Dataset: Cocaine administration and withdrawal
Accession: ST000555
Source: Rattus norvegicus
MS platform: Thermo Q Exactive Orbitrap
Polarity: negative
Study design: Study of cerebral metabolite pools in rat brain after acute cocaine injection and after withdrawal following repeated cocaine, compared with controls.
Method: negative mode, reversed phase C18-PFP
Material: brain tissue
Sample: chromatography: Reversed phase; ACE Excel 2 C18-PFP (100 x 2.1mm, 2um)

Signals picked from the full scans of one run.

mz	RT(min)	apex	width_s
314.4	5.57	1.0e4	5
839.6	5.57	9.2e3	3
969.8	5.57	8.3e3	4
169.2	5.57	7.8e3	7
521.9	5.57	7.8e3	2
948.4	5.57	5.8e3	3
487.4	5.57	4.9e3	4
459.4	5.57	2.9e4	3
975.1	5.57	2.6e4	3
417.4	5.57	2.4e4	3
361.3	5.57	2.2e4	2
883.1	5.57	2.0e4	2
411.2	5.57	2.0e4	3
262.4	5.57	1.9e4	3
721.8	5.57	1.6e4	3
689.4	5.57	1.6e4	7
864.2	5.57	1.5e4	4
89.0	5.57	1.5e4	4
438.6	5.57	1.5e4	4
939.9	5.57	1.4e4	4
85.0	5.57	1.3e4	5
806.2	5.57	1.3e4	4
298.3	5.57	1.2e4	3
479.5	5.57	1.2e4	2
851.8	5.57	1.2e4	2
430.1	5.57	1.1e4	4
241.3	5.57	1.1e4	8
388.8	5.57	1.0e4	2
443.2	5.57	1.0e4	2
161.1	5.57	1.0e4	4
829.9	5.57	7.2e3	5
265.2	5.57	7.1e3	2
261.2	5.57	6.3e3	4
557.6	5.57	5.2e3	5
664.5	5.58	3.4e4	1
956.4	5.58	3.1e4	4
666.8	5.58	3.0e4	2
632.7	5.58	2.6e4	8
955.2	5.58	2.5e4	3
810.0	5.58	2.5e4	4
